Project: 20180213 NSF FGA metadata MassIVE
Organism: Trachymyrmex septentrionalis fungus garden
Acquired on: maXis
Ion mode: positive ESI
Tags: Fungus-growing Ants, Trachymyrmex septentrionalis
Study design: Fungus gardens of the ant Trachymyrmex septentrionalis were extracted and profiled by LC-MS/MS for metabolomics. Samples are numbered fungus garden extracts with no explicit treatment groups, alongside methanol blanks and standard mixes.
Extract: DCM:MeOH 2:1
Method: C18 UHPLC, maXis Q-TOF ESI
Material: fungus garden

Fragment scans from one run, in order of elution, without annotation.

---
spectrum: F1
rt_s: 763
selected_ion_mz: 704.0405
mz: [665.2854, 645.5847, 645.0029, 644.0087, 622.6007, 622.0519, 611.9510, 610.9412, 602.0233, 594.8594, 588.6434, 584.3153, 564.7172, 553.9495, 546.6549, 540.0057, 527.5703, 521.9842, 516.5735, 488.7684, 475.7258, 472.4487, 464.8133, 434.7520, 392.7568, 376.8136, 347.8149, 250.8958]
rel_int: [9, 10, 15, 100, 11, 14, 12, 11, 12, 9, 9, 15, 11, 9, 9, 17, 7, 9, 8, 13, 17, 14, 8, 12, 8, 9, 10, 7]

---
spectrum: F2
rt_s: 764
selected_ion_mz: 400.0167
mz: [397.9588, 395.9691, 393.9698, 375.9714, 374.9513, 353.9635, 351.9630, 349.9626, 333.9467, 331.9554, 329.9798, 318.9741, 311.9455, 298.9716, 287.9509, 257.9694, 248.9754, 247.9331, 229.9227, 190.9741, 151.9797, 149.9855, 149.9533, 133.9689, 117.9606, 115.9596, 113.9643, 107.9302]
rel_int: [16, 10, 13, 6, 6, 7, 6, 6, 7, 14, 8, 6, 11, 8, 6, 8, 6, 9, 6, 7, 6, 6, 6, 62, 13, 100, 14, 7]

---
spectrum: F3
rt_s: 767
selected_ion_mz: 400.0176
mz: [394.9633, 393.9715, 373.9703, 371.9673, 355.9501, 354.0229, 353.9573, 331.9525, 328.9675, 320.0237, 317.9889, 307.9755, 277.9746, 254.9225, 247.9266, 245.9394, 234.9906, 229.9231, 224.9300, 157.9728, 151.9789, 134.9614, 133.9716, 131.9739, 117.9578, 116.9538, 115.9599, 113.9597]
rel_int: [9, 10, 14, 9, 11, 7, 7, 9, 6, 7, 8, 7, 17, 8, 11, 7, 6, 8, 7, 10, 16, 9, 58, 9, 6, 9, 100, 8]

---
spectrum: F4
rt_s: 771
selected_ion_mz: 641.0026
mz: [637.9721, 622.0217, 619.9723, 603.0361, 602.0127, 598.8032, 582.0072, 562.0001, 546.4044, 543.0505, 540.0231, 516.9291, 490.7990, 462.1476, 458.6790, 453.7609, 432.8887, 425.7833, 393.9614, 379.7952, 352.0237, 344.8221, 317.0659, 313.8375, 267.7986, 234.9340, 214.9171, 144.0007]
rel_int: [26, 39, 24, 56, 100, 41, 38, 39, 30, 41, 37, 34, 39, 25, 34, 23, 23, 27, 23, 25, 38, 29, 27, 29, 40, 22, 40, 33]

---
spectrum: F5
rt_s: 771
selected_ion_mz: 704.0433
mz: [685.9862, 657.9772, 649.2713, 645.7072, 645.0090, 644.0156, 643.9013, 639.7609, 622.0314, 614.5663, 605.0256, 602.0577, 602.0172, 592.8813, 547.0337, 532.8078, 519.9817, 477.9971, 475.9937, 461.7231, 450.8066, 399.9579, 398.7595, 336.1467, 318.7957, 316.8021, 306.1763, 253.9736]
rel_int: [6, 8, 5, 8, 23, 100, 9, 7, 8, 10, 10, 12, 30, 8, 10, 11, 8, 9, 8, 11, 8, 6, 7, 10, 22, 6, 17, 9]

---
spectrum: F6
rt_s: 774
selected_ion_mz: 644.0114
mz: [644.0182, 639.9657, 631.0125, 622.0367, 617.9739, 604.0381, 603.0189, 602.0194, 599.9127, 584.0091, 564.0100, 562.0191, 546.7796, 518.0089, 497.9884, 483.9100, 436.0069, 435.9768, 406.8887, 393.9614, 357.2496, 346.8111, 329.8349, 298.8449, 272.8991, 250.9729, 242.9530, 220.8920]
rel_int: [100, 8, 7, 8, 7, 10, 8, 47, 7, 8, 7, 10, 14, 6, 8, 9, 8, 9, 6, 7, 11, 11, 6, 7, 7, 13, 11, 6]

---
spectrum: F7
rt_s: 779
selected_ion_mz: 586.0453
mz: [586.0444, 559.0046, 558.0147, 557.9303, 538.0256, 526.7557, 515.7351, 489.7116, 475.9936, 474.7211, 464.7410, 462.1227, 456.9778, 455.9730, 421.9148, 419.8312, 410.7310, 405.9987, 393.9735, 392.7984, 351.7487, 347.9880, 340.8224, 311.9512, 294.9117, 262.0709, 235.1095, 228.8313]
rel_int: [24, 8, 100, 8, 7, 7, 8, 8, 27, 8, 5, 13, 10, 8, 14, 8, 9, 10, 11, 6, 8, 8, 8, 11, 9, 16, 11, 6]

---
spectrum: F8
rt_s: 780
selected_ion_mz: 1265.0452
mz: [1237.2889, 1190.7449, 1086.3801, 1060.4520, 924.5196, 905.3413, 880.8385, 870.4074, 790.4073, 743.8340, 725.8373, 711.5898, 645.0098, 644.0082, 622.0054, 611.7748, 607.7635, 594.8036, 550.7816, 502.9320, 472.7158, 429.0399, 246.8599, 235.9850, 230.8503]
rel_int: [7, 10, 6, 6, 7, 9, 8, 6, 12, 12, 10, 8, 24, 100, 7, 7, 10, 15, 7, 5, 9, 8, 8, 12, 8]

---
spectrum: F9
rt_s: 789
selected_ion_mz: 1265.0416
mz: [1239.5170, 927.3666, 741.9661, 713.9699, 645.7601, 645.0100, 644.0078, 622.0305, 612.8796, 603.6417, 590.0771, 500.7582, 490.6815, 451.7064, 371.1320, 313.8824]
rel_int: [11, 7, 5, 6, 6, 16, 100, 43, 8, 7, 7, 7, 5, 5, 5, 5]

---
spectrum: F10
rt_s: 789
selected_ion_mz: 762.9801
mz: [739.9930, 739.9623, 723.9806, 722.9877, 722.9536, 721.9610, 719.9443, 705.9764, 695.9771, 678.9699, 677.9577, 675.9407, 622.0388, 615.9375, 609.9896, 603.0306, 602.0236, 584.0392, 540.0078, 538.0110, 502.0135, 477.9838, 457.9820, 415.9930, 406.8271, 311.9487, 286.8997, 194.9394]
rel_int: [24, 21, 10, 16, 22, 61, 8, 24, 45, 24, 100, 11, 11, 9, 10, 25, 53, 12, 13, 13, 9, 24, 14, 12, 13, 11, 9, 9]

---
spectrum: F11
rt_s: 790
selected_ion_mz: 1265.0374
mz: [1204.5533, 1109.6194, 1043.3499, 1022.4397, 751.3919, 645.0060, 644.0155, 623.0128, 622.0878, 622.0157, 616.0179, 578.9454, 532.1360, 509.7385, 251.1215]
rel_int: [8, 6, 9, 5, 12, 6, 100, 11, 8, 17, 14, 10, 8, 7, 10]

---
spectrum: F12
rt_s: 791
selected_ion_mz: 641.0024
mz: [641.0059, 624.9919, 622.0165, 620.1898, 620.0001, 603.1027, 603.0054, 602.0192, 601.9622, 597.8649, 583.0297, 564.0762, 541.8151, 540.0119, 538.0112, 490.9250, 410.8333, 313.2292, 238.9150, 220.9326, 100.9123]
rel_int: [25, 11, 7, 9, 14, 8, 7, 100, 29, 8, 10, 8, 9, 17, 11, 13, 14, 9, 6, 10, 9]

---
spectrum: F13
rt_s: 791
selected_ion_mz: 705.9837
mz: [705.9928, 686.9767, 685.9615, 677.9871, 665.9581, 658.9783, 655.9571, 645.0159, 644.0092, 621.9532, 602.0234, 588.8792, 579.0013, 521.5999, 515.7612, 488.2925, 476.9099, 471.9000, 458.2691, 432.8989, 362.9896]
rel_int: [34, 11, 10, 18, 8, 6, 13, 14, 100, 8, 54, 11, 8, 13, 12, 5, 12, 12, 6, 16, 7]

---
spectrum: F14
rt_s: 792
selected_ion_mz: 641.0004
mz: [640.9984, 637.9751, 622.0282, 620.0158, 603.0552, 603.0024, 602.0181, 581.9982, 563.7039, 561.9908, 540.0050, 539.7463, 508.7158, 499.6794, 469.9720, 455.9757, 404.7958, 290.9795]
rel_int: [30, 17, 14, 12, 7, 12, 100, 11, 14, 7, 9, 6, 11, 6, 9, 10, 6, 18]

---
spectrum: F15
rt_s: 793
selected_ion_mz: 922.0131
mz: [922.0140, 830.8976, 815.5449, 791.9283, 765.3721, 752.4463, 747.9228, 729.9392, 724.0184, 711.9338, 711.8754, 644.0189, 622.9734, 622.0198, 615.0800, 591.3320, 539.8311, 523.7093, 499.6834, 360.9877, 316.8767, 314.8945, 301.1430, 251.1180]
rel_int: [100, 6, 15, 10, 10, 5, 8, 7, 11, 15, 7, 15, 8, 10, 11, 15, 12, 8, 11, 12, 17, 9, 26, 12]

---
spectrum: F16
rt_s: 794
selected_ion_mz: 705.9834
mz: [705.9804, 689.8727, 686.9773, 685.9738, 685.9159, 666.9794, 665.9775, 648.4618, 645.2698, 645.0273, 644.0109, 643.9611, 639.9761, 634.1771, 623.0316, 617.9059, 606.0263, 602.0186, 573.9592, 559.9872, 544.4910, 541.9745, 540.9950, 540.0052, 497.9383, 456.8979, 348.8104, 253.9387]
rel_int: [63, 21, 23, 18, 11, 9, 15, 16, 10, 18, 100, 12, 11, 13, 6, 9, 18, 58, 12, 9, 14, 14, 8, 8, 11, 10, 12, 14]

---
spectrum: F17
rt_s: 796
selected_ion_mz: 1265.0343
mz: [1247.6195, 1207.6979, 1199.9919, 1127.7018, 860.6218, 805.6904, 723.9723, 711.8968, 706.9839, 645.1269, 645.0430, 645.0017, 644.0044, 622.0345, 604.6861, 593.7110, 580.6978, 392.8434]
rel_int: [5, 3, 4, 6, 6, 3, 3, 5, 6, 3, 5, 11, 100, 5, 5, 11, 3, 5]

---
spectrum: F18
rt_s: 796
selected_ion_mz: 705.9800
mz: [705.9859, 685.9796, 653.5652, 647.5939, 645.0092, 644.0125, 637.9432, 622.0363, 622.0025, 603.0275, 602.1153, 602.0212, 582.0121, 545.7009, 537.2248, 536.7714, 463.9816, 413.3029, 409.1826, 373.9602, 358.8749, 351.0665, 291.9376, 259.0748]
rel_int: [100, 22, 5, 7, 32, 63, 8, 17, 8, 6, 12, 25, 6, 15, 13, 6, 10, 8, 9, 12, 15, 18, 11, 14]

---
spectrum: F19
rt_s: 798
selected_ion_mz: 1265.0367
mz: [1173.7184, 1156.8292, 1144.5323, 1083.4421, 1028.1370, 984.0205, 978.8719, 966.4490, 949.8166, 945.5385, 647.0919, 645.0026, 644.1684, 644.0118, 622.0417, 617.8608, 608.0603, 599.0287, 569.7828, 523.6697, 474.7475, 440.8550, 417.0530, 412.7477, 262.8397]
rel_int: [4, 12, 9, 6, 7, 4, 6, 10, 7, 6, 4, 28, 9, 100, 7, 7, 4, 12, 7, 8, 10, 11, 14, 5, 10]

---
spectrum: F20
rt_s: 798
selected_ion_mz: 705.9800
mz: [705.9773, 685.9854, 651.9831, 647.0248, 645.0104, 644.0056, 642.7161, 638.9998, 622.0334, 619.9727, 602.0298, 580.6577, 552.3183, 546.0740, 516.7710, 489.8011, 455.9903, 447.1178, 435.7631, 152.9563, 134.9659]
rel_int: [38, 28, 5, 6, 23, 100, 7, 12, 17, 15, 43, 6, 6, 8, 9, 5, 9, 11, 7, 15, 10]

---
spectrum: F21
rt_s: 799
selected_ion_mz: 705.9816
mz: [705.9807, 687.9769, 647.8630, 646.0355, 645.0129, 644.8392, 644.5060, 644.0076, 643.8654, 633.2802, 623.9929, 623.0200, 603.0377, 602.0286, 601.9261, 582.0101, 578.0275, 577.7132, 532.6265, 507.0222, 489.7819, 455.9889, 166.0153]
rel_int: [56, 8, 7, 14, 11, 5, 6, 100, 12, 6, 8, 8, 8, 44, 8, 10, 11, 9, 8, 13, 10, 11, 9]

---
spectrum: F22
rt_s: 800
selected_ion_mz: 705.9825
mz: [705.9802, 697.9623, 690.0048, 689.1605, 666.7533, 645.1105, 645.0475, 644.9810, 644.0132, 632.8791, 623.0383, 622.0431, 619.9584, 614.7511, 603.0358, 602.0245, 595.0432, 582.0112, 578.5911, 574.0720, 562.9483, 560.6586, 535.7230, 499.3455, 429.8918, 410.9093, 343.8067]
rel_int: [100, 8, 7, 4, 4, 7, 20, 5, 57, 9, 8, 19, 9, 14, 15, 41, 6, 13, 5, 10, 9, 7, 5, 9, 8, 8, 10]

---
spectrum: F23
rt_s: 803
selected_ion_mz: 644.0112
mz: [644.0146, 642.0070, 619.9562, 603.0121, 602.0665, 602.0161, 601.9562, 582.0092, 542.0014, 535.9423, 518.0221, 501.9865, 500.0030, 478.9005, 443.1501, 393.9660, 195.9709]
rel_int: [100, 6, 4, 10, 7, 36, 11, 7, 6, 7, 12, 14, 9, 10, 5, 11, 14]

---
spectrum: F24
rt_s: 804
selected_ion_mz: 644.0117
mz: [644.0102, 640.9974, 638.6649, 602.0278, 597.0726, 588.9067, 583.0439, 582.0038, 565.8701, 547.4343, 540.9992, 523.7915, 518.0104, 500.0060, 497.9682, 404.7615, 393.9713, 311.8957, 249.9702, 245.9093, 191.9557, 97.9970]
rel_int: [100, 9, 4, 44, 11, 7, 9, 9, 8, 3, 7, 5, 9, 7, 5, 11, 7, 10, 12, 9, 7, 14]

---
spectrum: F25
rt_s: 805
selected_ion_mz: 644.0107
mz: [644.0082, 639.9958, 626.8199, 622.0282, 603.0200, 602.0236, 599.9479, 582.0200, 561.9991, 541.9935, 538.0229, 517.9995, 474.0057, 449.2205, 445.8293, 402.8529, 399.9268, 338.8366, 332.9497, 331.9353, 255.8259, 168.9339]
rel_int: [100, 15, 7, 10, 20, 84, 9, 7, 11, 8, 11, 5, 12, 6, 7, 13, 9, 14, 8, 6, 5, 17]

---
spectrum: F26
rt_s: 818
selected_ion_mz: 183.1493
mz: [148.9820, 131.9739, 118.9419, 113.9583, 98.9377, 97.9695]
rel_int: [18, 20, 13, 10, 13, 100]

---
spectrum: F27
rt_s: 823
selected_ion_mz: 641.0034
mz: [622.0377, 603.0327, 602.2484, 602.1284, 602.0226, 582.0078, 570.0596, 558.0273, 553.0918, 542.0076, 539.9968, 518.0117, 439.9676, 433.9868, 404.7583, 393.9741, 368.9664, 337.9387, 293.8765]
rel_int: [9, 12, 3, 12, 100, 11, 5, 9, 7, 8, 20, 5, 10, 5, 10, 11, 11, 5, 7]

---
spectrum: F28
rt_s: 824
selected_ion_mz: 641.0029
mz: [641.0119, 638.0813, 631.5005, 630.9899, 616.3751, 604.0206, 603.0310, 602.0195, 582.0154, 574.5001, 567.5778, 556.8682, 549.8387, 540.0086, 529.0494, 521.1890, 521.0569, 519.6124, 517.9986, 485.8347, 458.0006, 455.9909, 426.1259, 392.9566, 331.2147, 256.8980, 254.0544, 207.9858]
rel_int: [16, 8, 7, 11, 5, 11, 22, 100, 5, 7, 10, 10, 7, 17, 4, 3, 6, 4, 9, 7, 4, 7, 10, 6, 7, 11, 7, 15]

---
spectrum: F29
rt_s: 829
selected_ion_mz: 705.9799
mz: [705.9773, 704.0099, 685.9670, 650.2641, 646.0309, 644.0167, 637.9789, 622.0303, 602.0226, 595.9780, 591.9005, 582.0232, 540.0007, 538.0078, 492.8790, 489.7408, 465.8420, 460.7577, 457.9873, 388.8950, 335.3934, 248.9221, 171.0338]
rel_int: [91, 14, 13, 5, 18, 100, 15, 11, 47, 11, 18, 22, 11, 14, 11, 7, 13, 10, 15, 14, 8, 11, 18]

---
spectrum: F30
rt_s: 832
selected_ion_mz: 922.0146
mz: [922.0043, 886.6033, 791.0195, 741.4402, 715.9587, 713.9380, 692.8181, 630.7551, 626.1233, 622.0477, 542.8138, 535.0700]
rel_int: [100, 7, 10, 10, 6, 12, 10, 7, 5, 29, 6, 17]

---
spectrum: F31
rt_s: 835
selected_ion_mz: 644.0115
mz: [644.0158, 617.9582, 603.0582, 602.0184, 601.9476, 583.0220, 582.0468, 582.0031, 579.9625, 562.0168, 524.1813, 522.0050, 517.1131, 496.9413, 455.9865, 416.8292, 404.9009, 402.7850, 394.9589, 393.9600, 377.9741, 354.8677, 325.2970, 311.0028, 290.9842, 268.9867, 266.9173, 246.8714]
rel_int: [100, 14, 8, 70, 11, 6, 11, 9, 8, 8, 10, 13, 11, 11, 13, 12, 8, 11, 14, 10, 11, 9, 8, 6, 9, 13, 13, 13]

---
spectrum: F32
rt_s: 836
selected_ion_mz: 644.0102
mz: [644.0189, 637.9791, 618.0750, 617.9819, 608.3718, 604.0504, 604.0125, 603.0234, 602.0256, 583.0345, 582.0297, 581.9962, 566.1003, 558.0106, 553.1357, 541.9876, 540.0079, 520.9841, 517.9998, 500.0014, 466.7269, 416.7540, 415.9456, 386.9107, 371.9652, 297.9888, 295.8759, 289.9525]
rel_int: [100, 8, 9, 11, 7, 7, 9, 6, 72, 8, 7, 9, 4, 8, 5, 6, 8, 11, 9, 6, 7, 8, 9, 10, 12, 11, 9, 8]
